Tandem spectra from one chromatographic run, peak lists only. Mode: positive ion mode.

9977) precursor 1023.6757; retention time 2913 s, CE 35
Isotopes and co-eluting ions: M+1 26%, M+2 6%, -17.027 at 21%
309.9202 29
364.8879 10
624.5179 54
646.1289 10
667.4337 40
671.9485 100
717.0912 7
772.1987 14
853.6249 9
860.2345 16
884.5325 15
889.9799 26
993.0615 8

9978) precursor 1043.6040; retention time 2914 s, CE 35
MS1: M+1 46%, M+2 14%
372.0684 34
485.3260 100
496.1908 41
496.8290 36
526.2598 58
541.1383 14
597.9729 20
607.4348 16
705.1445 41
719.0358 63
833.4257 20
834.7025 28
881.7339 20
1015.2449 25

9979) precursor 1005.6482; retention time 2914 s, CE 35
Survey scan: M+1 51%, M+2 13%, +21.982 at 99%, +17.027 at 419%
459.3090 30
486.2618 14
530.2970 22
556.8334 16
709.3740 32
716.9174 26
725.4786 16
727.2915 14
731.1982 13
753.6334 50
835.6581 14
890.2822 19
907.3730 100
987.0599 54

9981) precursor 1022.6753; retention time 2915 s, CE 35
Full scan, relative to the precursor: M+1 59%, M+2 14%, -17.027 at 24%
490.5847 56
731.2528 79
733.1680 9
777.5125 100
822.6483 54
837.5413 27
893.9081 43
950.5079 24
1005.5466 10

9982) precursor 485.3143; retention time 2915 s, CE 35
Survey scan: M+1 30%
196.9662 58
210.8695 8
215.0972 6
281.0086 9
285.1507 28
294.9484 6
299.1664 29
309.1350 5
313.2572 69
369.1413 22
378.8885 8
383.2086 45
397.1324 100
467.2689 23

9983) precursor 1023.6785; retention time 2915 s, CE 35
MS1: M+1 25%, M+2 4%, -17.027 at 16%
743.7179 15
767.2902 41
770.8204 100
807.7300 42
995.5884 22

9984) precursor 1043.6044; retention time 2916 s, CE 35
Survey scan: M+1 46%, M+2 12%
398.3139 75
485.4682 88
496.3941 64
497.4612 75
536.4130 29
607.5458 27
622.3885 37
632.3876 56
687.8906 65
765.9290 20
834.7822 67
840.5621 43
914.5034 100
1011.4280 30

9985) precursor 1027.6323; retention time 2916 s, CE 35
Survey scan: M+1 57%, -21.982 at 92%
525.3654 100
648.6478 4
1010.0754 5

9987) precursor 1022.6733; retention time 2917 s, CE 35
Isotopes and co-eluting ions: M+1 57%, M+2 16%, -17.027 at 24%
445.3542 56
686.0459 25
696.8683 38
723.5450 15
799.1453 56
808.3754 72
813.7249 33
890.1368 31
934.4919 100
949.6096 65
953.2135 22
1003.9573 32

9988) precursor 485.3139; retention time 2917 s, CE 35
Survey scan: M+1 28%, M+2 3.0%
197.0356 48
211.0058 18
215.2646 6
225.0883 6
281.0371 15
285.2107 22
295.0673 7
299.1578 28
313.1641 67
369.1648 31
378.8468 7
383.1807 80
397.2826 100
467.4394 66

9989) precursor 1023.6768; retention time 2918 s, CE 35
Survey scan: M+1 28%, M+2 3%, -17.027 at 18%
493.3852 44
553.6061 100
661.7675 19
749.0709 20
767.6464 26
768.7422 13
776.7053 53
821.6295 51
864.2000 21
891.0961 16
979.1547 55
994.7236 50
1006.3035 21

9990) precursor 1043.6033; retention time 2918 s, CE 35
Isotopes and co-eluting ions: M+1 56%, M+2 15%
403.2949 48
419.3965 50
444.9724 19
479.0977 19
485.1127 75
496.4811 48
497.3096 37
534.5736 29
607.0074 29
673.3010 23
792.3065 55
817.5295 100
833.9777 60
1025.7693 32

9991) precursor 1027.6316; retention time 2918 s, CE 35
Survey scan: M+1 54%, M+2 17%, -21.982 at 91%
488.4233 4
525.2582 100
623.1051 4
745.4130 11
775.9022 5
865.8912 6
897.9783 5

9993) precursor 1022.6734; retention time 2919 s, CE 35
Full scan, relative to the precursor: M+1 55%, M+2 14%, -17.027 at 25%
406.8162 34
480.1066 15
582.6000 17
598.5463 76
638.5167 78
665.5782 43
696.7803 58
758.4341 40
762.1445 49
889.8005 25
909.0906 67
932.4706 100
1004.4945 73

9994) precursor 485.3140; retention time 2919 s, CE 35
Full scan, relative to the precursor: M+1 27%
196.9554 43
210.9575 24
215.1169 5
281.1118 14
285.1721 16
294.9593 7
299.0939 27
309.2095 4
313.1271 76
369.2702 25
379.0476 6
383.1993 89
397.1825 72
467.3646 100

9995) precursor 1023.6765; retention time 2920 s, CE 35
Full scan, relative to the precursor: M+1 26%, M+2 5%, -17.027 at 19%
319.2072 44
322.9892 25
622.2299 74
625.8835 47
739.6163 34
741.3041 39
771.6003 68
809.3375 52
815.1663 88
909.3640 79
950.0592 100

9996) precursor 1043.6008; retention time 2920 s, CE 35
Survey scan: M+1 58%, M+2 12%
419.2085 50
463.2095 36
485.3439 99
496.3651 91
589.4028 26
595.4231 53
621.3531 30
672.6975 83
674.3035 40
751.3693 58
759.0967 42
805.4951 100
833.1732 61
1025.4701 47

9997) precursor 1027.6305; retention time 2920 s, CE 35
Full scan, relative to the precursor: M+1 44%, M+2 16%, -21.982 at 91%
457.4837 4
525.4054 100
692.1442 4
745.3447 6
894.5764 3
909.4580 7
954.8817 7
1010.4277 5

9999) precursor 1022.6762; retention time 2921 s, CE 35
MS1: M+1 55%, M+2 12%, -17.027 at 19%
363.2451 17
425.1874 39
496.2906 69
658.1617 32
762.4772 41
778.0164 100
798.6525 17
869.7050 72
889.9197 30
949.7988 47
976.4729 30

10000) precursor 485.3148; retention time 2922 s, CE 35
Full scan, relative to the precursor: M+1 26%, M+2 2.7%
197.1192 23
210.9743 16
215.0367 3
225.1683 3
281.0415 6
285.2162 9
299.1792 9
313.1555 48
369.2227 10
383.0891 59
397.1423 31
467.4499 100

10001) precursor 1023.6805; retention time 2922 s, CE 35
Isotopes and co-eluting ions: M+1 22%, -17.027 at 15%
581.0011 17
695.2275 62
741.7952 27
767.2671 100
867.2677 67
887.5901 69
890.9669 22
911.6327 28
971.4357 84

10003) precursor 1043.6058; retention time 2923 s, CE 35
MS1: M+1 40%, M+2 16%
419.4573 36
485.3622 37
598.2939 26
607.2333 35
629.5028 28
705.4680 100
706.8783 21
759.7023 54
833.6564 90
869.5819 30
887.8215 32
930.3419 43
984.9708 22
1006.7909 38

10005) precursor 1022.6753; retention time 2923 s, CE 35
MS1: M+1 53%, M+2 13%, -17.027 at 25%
696.6840 73
778.7208 49
781.6451 49
794.6271 47
854.5621 26
883.6361 46
887.6962 96
889.9703 93
952.8037 100

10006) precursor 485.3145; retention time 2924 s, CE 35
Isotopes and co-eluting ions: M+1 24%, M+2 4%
197.1082 19
211.0569 11
215.0597 4
280.9943 7
285.2021 17
299.1717 4
313.1551 38
369.2231 5
378.8423 4
383.2459 53
397.1088 29
467.4089 100

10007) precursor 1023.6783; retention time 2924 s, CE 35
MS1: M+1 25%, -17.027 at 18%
489.7722 54
580.8947 17
713.4692 65
743.3488 100
745.2073 35
767.2709 73
772.3405 30
989.7712 89

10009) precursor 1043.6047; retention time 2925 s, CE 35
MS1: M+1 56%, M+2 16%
485.3098 42
496.7216 9
581.6097 16
590.3710 7
598.5280 8
606.7162 7
608.4833 48
610.2668 100
769.1833 34
817.7823 16
833.5345 8
870.7010 21
871.4360 23
1006.9650 15

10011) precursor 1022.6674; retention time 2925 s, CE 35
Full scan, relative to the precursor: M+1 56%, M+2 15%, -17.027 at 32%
378.7011 33
387.4361 30
457.2021 13
469.1025 25
678.3552 35
763.0035 36
938.6072 43
991.2814 72
995.8109 100
1013.3933 64

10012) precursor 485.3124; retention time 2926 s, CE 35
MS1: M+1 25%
197.0510 34
211.1073 13
285.1901 26
313.1147 34
378.8895 3
383.1477 43
397.2364 46
467.4281 100

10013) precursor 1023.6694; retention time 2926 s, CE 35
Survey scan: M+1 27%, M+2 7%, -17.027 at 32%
659.1948 70
665.2963 31
744.4224 52
765.9986 46
824.7269 70
853.3425 77
861.6255 38
891.1492 100
955.9910 31
987.3094 75
1005.3248 61

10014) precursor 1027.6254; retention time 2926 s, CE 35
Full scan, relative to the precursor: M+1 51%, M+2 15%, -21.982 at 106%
414.9137 4
525.2725 100
552.0609 4
567.3605 20
679.4894 12
685.2191 10
720.6386 7
729.3259 6
737.2516 5
745.5405 8
756.4100 4
913.8101 21
983.6753 6
1009.7051 10

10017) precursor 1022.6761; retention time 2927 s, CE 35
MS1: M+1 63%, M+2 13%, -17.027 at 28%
580.5520 15
606.3941 31
645.9205 17
740.6984 14
821.3965 37
851.1483 100
890.0662 97
891.3259 27
909.6619 22
949.4691 32
950.7657 12
962.7291 17
978.6780 25
995.4919 11

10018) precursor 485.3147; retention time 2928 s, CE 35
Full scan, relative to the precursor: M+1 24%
183.1263 11
196.9775 58
210.9708 9
215.0732 4
285.1096 50
309.0746 10
313.2562 29
378.7436 7
383.2036 30
397.0940 99
467.4072 100

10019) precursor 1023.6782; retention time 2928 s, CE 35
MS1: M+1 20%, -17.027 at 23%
678.8084 11
716.8984 17
858.7202 18
879.5145 28
947.3094 29
949.6135 29
953.8057 92
964.6925 100
987.0798 9
995.8628 29
1006.6127 29

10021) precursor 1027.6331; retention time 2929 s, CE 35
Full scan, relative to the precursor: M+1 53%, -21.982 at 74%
424.3554 20
454.8123 20
460.9813 11
505.4314 17
525.5233 100
575.4331 11
730.8521 51
742.4691 12
746.3879 13
749.2530 15
790.3539 34
799.9313 40
852.9424 20
913.2068 21

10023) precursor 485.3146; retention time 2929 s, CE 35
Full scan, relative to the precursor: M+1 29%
183.1518 8
197.0222 67
211.1280 3
215.1085 4
285.0216 55
309.1619 8
313.1706 11
378.8949 11
383.1189 14
397.2070 100
467.3842 55

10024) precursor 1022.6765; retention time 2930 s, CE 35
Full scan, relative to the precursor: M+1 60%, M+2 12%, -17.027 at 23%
506.6505 84
709.5425 42
816.8876 39
831.0007 24
850.5089 66
889.9501 70
891.1744 100
896.5400 16

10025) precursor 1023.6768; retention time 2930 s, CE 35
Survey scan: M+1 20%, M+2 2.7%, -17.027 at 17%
622.7891 36
709.4294 49
743.4721 52
752.1231 20
761.2817 17
861.3956 29
873.5662 21
936.4393 9
967.4104 43
995.2798 53
996.8873 100

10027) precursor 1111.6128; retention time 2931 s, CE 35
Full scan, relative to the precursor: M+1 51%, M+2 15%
609.5533 6
786.6280 4
844.4794 3
1024.4670 5
1025.0852 3
1052.6790 14
1053.6012 100
1083.7837 4
1093.8123 37

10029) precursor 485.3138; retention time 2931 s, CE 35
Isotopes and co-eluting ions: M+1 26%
183.1526 6
197.0518 62
215.0585 5
285.0548 47
309.0486 5
378.8049 10
383.3206 5
397.1257 100
467.4627 27

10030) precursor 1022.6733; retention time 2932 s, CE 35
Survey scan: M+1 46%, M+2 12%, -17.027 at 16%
506.9422 20
638.9765 35
665.7469 26
741.6481 23
881.6698 39
890.2650 100
979.2589 47
987.1935 17

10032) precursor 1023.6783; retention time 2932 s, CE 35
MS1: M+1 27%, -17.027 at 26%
451.2309 88
520.6273 76
815.1056 76
861.2100 100
965.5375 27
982.3840 72
995.8311 31
1005.5011 46

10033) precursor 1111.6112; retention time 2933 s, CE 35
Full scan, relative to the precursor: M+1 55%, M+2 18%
496.1900 7
869.5746 7
936.3044 4
950.6210 4
982.4644 7
1024.7808 4
1051.9772 4
1052.8102 14
1053.6466 100
1067.5781 4
1076.9081 4
1082.7290 5
1083.6190 9
1093.6149 55

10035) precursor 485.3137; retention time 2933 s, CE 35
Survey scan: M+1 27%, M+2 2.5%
183.0908 9
197.0179 74
215.0342 6
285.1124 57
309.2043 7
379.1053 12
397.0976 100
467.3954 16

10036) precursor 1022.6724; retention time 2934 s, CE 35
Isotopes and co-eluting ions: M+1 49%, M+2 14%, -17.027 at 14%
576.9078 37
677.6758 88
812.5278 47
854.9403 43
890.0369 47
920.1506 49
932.6497 91
936.8790 77
951.4297 100

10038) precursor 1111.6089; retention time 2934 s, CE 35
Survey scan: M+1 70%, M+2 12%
496.6614 10
851.6746 11
864.6541 7
981.6843 10
982.6709 22
995.1819 5
1036.8865 5
1051.3593 14
1052.4607 33
1053.5874 100
1065.7444 5
1084.0221 7
1091.9055 4
1093.6948 51

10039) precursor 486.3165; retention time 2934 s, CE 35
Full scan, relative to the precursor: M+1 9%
184.1292 5
197.0247 52
198.0419 25
214.9809 4
216.0850 6
285.0438 34
286.0469 33
310.1911 6
380.1332 9
397.3149 22
398.1999 100
468.3530 11

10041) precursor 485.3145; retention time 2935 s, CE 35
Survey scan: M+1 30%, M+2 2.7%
183.1848 12
197.0572 69
215.0451 7
266.8251 3
285.2048 67
308.9664 7
378.9657 9
397.1693 100
467.4744 9

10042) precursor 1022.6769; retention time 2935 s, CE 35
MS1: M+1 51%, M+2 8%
609.4049 29
657.2141 24
734.7429 28
738.8503 39
785.1296 64
859.9131 71
888.2407 26
889.9401 100
966.5122 13

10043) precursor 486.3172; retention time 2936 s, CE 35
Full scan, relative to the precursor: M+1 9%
183.1253 8
184.1904 8
197.0179 62
198.0722 37
267.3184 4
285.1122 43
286.0839 56
310.1506 14
379.2085 6
380.0449 13
397.7086 59
398.3336 100
441.3082 5
468.4128 14

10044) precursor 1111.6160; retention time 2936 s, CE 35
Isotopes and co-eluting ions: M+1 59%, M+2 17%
496.4248 12
708.5076 7
738.4913 5
740.9835 5
851.3699 4
870.7681 6
938.1353 4
976.8104 5
982.6293 3
1025.2499 9
1052.7490 36
1053.6826 100
1065.2534 10
1093.7488 46

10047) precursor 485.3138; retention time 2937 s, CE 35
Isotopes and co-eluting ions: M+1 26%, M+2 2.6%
183.1453 10
196.9968 83
215.0355 9
266.9517 4
285.0907 62
309.1999 8
378.8287 11
397.2523 100
467.4222 13

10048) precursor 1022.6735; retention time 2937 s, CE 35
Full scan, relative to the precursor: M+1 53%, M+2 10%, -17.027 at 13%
490.5458 45
724.3597 34
728.6150 19
882.3894 35
890.2386 100
891.1982 27

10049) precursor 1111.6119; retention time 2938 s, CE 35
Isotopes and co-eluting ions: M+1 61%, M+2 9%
420.2721 5
496.5189 19
497.7386 7
781.5843 4
866.3199 10
946.9905 5
954.5923 7
964.0718 8
982.6211 8
1023.2408 7
1053.0271 60
1053.8093 100
1067.4694 6
1093.6655 47

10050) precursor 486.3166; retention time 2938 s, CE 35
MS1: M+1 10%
184.1999 3
197.0483 50
198.0887 16
285.0878 29
286.1313 34
308.9951 5
310.1226 5
380.0325 6
397.1592 24
398.2505 100
455.2474 5
468.4273 10

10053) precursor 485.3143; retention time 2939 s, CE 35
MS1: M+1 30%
183.0924 8
197.0520 69
215.0464 8
285.1504 55
309.1031 8
378.8134 11
383.2176 3
397.1210 100
467.3664 6

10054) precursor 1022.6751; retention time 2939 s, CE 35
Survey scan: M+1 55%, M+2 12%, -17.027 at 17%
432.0612 13
506.4344 28
630.2861 36
633.6600 52
678.1503 52
777.9882 100
813.6628 35
843.3715 98
922.6505 48
934.3759 29
950.6268 35
965.5312 26
1004.5529 69

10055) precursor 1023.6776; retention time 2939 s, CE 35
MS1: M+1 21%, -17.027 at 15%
472.1722 35
667.3145 100
738.9100 38
741.5629 50
861.4585 42
865.6027 80
890.8169 31

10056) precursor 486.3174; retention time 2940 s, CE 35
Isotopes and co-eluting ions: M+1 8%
183.1683 4
196.9737 40
197.9813 23
285.1640 30
286.1892 33
309.3203 4
310.1549 6
315.1548 5
379.4067 5
380.1359 5
397.1802 23
398.2672 100
455.1111 3
468.3711 13

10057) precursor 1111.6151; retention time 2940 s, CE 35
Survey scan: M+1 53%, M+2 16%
496.3246 4
609.1268 3
753.7523 3
850.3414 8
869.3638 4
981.4034 6
982.6232 3
995.7979 3
1036.6750 3
1053.5735 100
1065.9780 4
1083.4526 7
1093.5593 27

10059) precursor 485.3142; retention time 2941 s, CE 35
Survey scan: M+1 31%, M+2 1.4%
183.1527 15
197.0713 75
215.1139 7
266.9568 4
285.1613 62
309.1275 7
313.1534 5
378.9846 12
397.1240 100
467.4056 4

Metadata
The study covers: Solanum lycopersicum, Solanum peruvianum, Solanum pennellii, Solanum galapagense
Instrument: LTQ-FT (Thermo Fisher Scientific)
Sample: cultivar: LA0716; organism: Solanum pennellii; tissue: fruit
Study: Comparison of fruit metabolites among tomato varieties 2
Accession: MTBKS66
